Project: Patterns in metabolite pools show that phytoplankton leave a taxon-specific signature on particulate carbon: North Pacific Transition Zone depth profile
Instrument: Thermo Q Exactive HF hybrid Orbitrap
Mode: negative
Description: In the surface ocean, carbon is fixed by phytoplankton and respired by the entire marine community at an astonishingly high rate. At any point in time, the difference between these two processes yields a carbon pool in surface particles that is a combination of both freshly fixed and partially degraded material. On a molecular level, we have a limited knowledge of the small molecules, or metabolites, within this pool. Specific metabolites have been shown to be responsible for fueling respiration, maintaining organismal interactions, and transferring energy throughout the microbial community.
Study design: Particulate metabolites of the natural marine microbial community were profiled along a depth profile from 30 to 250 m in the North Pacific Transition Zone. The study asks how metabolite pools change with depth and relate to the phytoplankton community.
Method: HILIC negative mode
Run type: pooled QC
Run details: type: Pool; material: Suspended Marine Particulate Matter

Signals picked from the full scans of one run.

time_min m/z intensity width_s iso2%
21.03 146.072 1.3e5 12 -
21.04 65.997 3.7e5 9 -
21.04 108.019 3.3e5 7 -
21.04 130.040 3.1e5 20 -
21.04 147.067 2.4e5 15 -
21.04 111.019 2.4e5 18 -
21.04 90.009 2.4e5 9 -
21.04 186.078 2.4e5 15 -
21.04 138.066 1.9e5 30 -
21.04 123.019 1.7e5 7 -
21.04 173.046 1.7e5 9 -
21.04 187.062 1.6e5 8 -
21.04 161.046 1.4e5 10 -
21.04 113.035 1.2e5 12 -
21.04 83.993 1.2e5 5 -
21.07 226.054 1.3e5 16 -
21.10 129.091 1.6e5 34 -
21.12 61.027 2.8e5 9 -
21.12 202.073 1.5e5 6 -
21.12 100.039 1.1e5 10 -
21.13 60.974 2.0e5 19 -
21.15 118.903 1.1e5 10 -
21.16 88.003 1.4e5 26 -
21.16 117.018 9.3e4 8 -
21.18 138.019 8.0e4 13 -
21.21 90.009 1.5e5 7 -
21.21 310.898 1.3e5 7 -
21.21 173.046 1.1e5 6 -
21.21 187.959 9.4e4 6 -
21.22 117.040 1.4e5 22 -
21.22 149.046 1.4e5 5 -
21.25 177.078 1.5e5 16 -
21.25 94.029 1.3e5 6 -
21.25 160.051 9.5e4 8 -
21.27 346.872 1.3e5 10 -
21.28 125.899 2.7e5 18 -
21.28 213.073 9.2e4 7 -
21.30 212.835 1.2e5 22 -
21.30 100.039 1.1e5 7 -
21.31 135.982 1.1e5 11 -
21.36 107.933 2.0e5 12 -
21.38 66.009 4.2e5 12 -
21.38 60.957 3.2e5 18 -
21.38 93.008 2.6e5 21 -
21.38 117.019 1.2e5 11 -
21.41 103.988 1.1e5 12 -
21.42 152.046 1.5e5 19 -
21.44 158.008 1.9e5 131 -
21.44 80.916 1.9e5 64 -
21.45 90.009 1.2e5 10 -
21.45 112.998 1.2e5 26 -
21.45 310.898 1.1e5 8 -
21.48 60.974 2.5e5 8 -
21.48 311.897 1.7e5 9 -
21.48 134.960 1.3e5 5 -
21.50 348.870 1.3e5 6 -
21.50 110.043 9.4e4 5 -
21.51 134.035 4.4e5 7 -
21.51 149.046 1.9e5 11 -
21.51 96.008 1.6e5 5 -
21.51 161.046 1.4e5 12 -
21.51 119.024 1.3e5 55 -
21.54 184.007 1.3e5 8 -
21.54 346.872 1.2e5 26 -
21.56 61.009 1.8e5 16 -
21.56 129.091 1.4e5 27 -
21.59 191.975 2.5e5 50 -
21.59 60.974 1.7e5 8 -
21.59 311.398 1.6e5 7 -
21.59 212.835 1.2e5 7 -
21.62 227.504 2.0e5 15 -
21.62 112.985 9.8e4 16 -
21.63 100.985 2.2e5 71 -
21.63 118.903 1.3e5 13 -
21.65 60.978 1.5e5 7 -
21.65 150.030 1.1e5 4 -
21.66 87.019 1.1e5 11 -
21.71 123.901 4.4e5 16 -
21.71 249.977 1.7e5 29 -
21.71 283.265 1.2e5 45 -
21.71 127.050 9.3e4 9 -
21.72 140.965 2.5e5 23 -
21.72 104.985 1.4e5 40 -
21.74 127.896 9.6e4 15 -
21.75 60.957 3.7e5 57 -
21.75 172.976 1.3e5 6 -
21.75 214.833 9.9e4 5 -
21.75 135.982 9.1e4 5 -
21.82 116.024 1.4e5 6 -
21.82 123.019 1.0e5 8 -
21.83 117.018 9.9e4 12 -
21.85 94.029 1.7e5 5 -
21.85 76.987 1.6e5 6 -
21.85 164.046 1.4e5 15 -
21.88 125.899 2.0e5 13 -
21.88 103.988 1.5e5 21 -
21.88 84.019 1.1e5 5 -
21.88 158.008 1.1e5 6 -
21.88 118.903 1.0e5 6 -
21.89 116.906 1.4e5 13 -
21.94 61.010 2.0e5 15 -
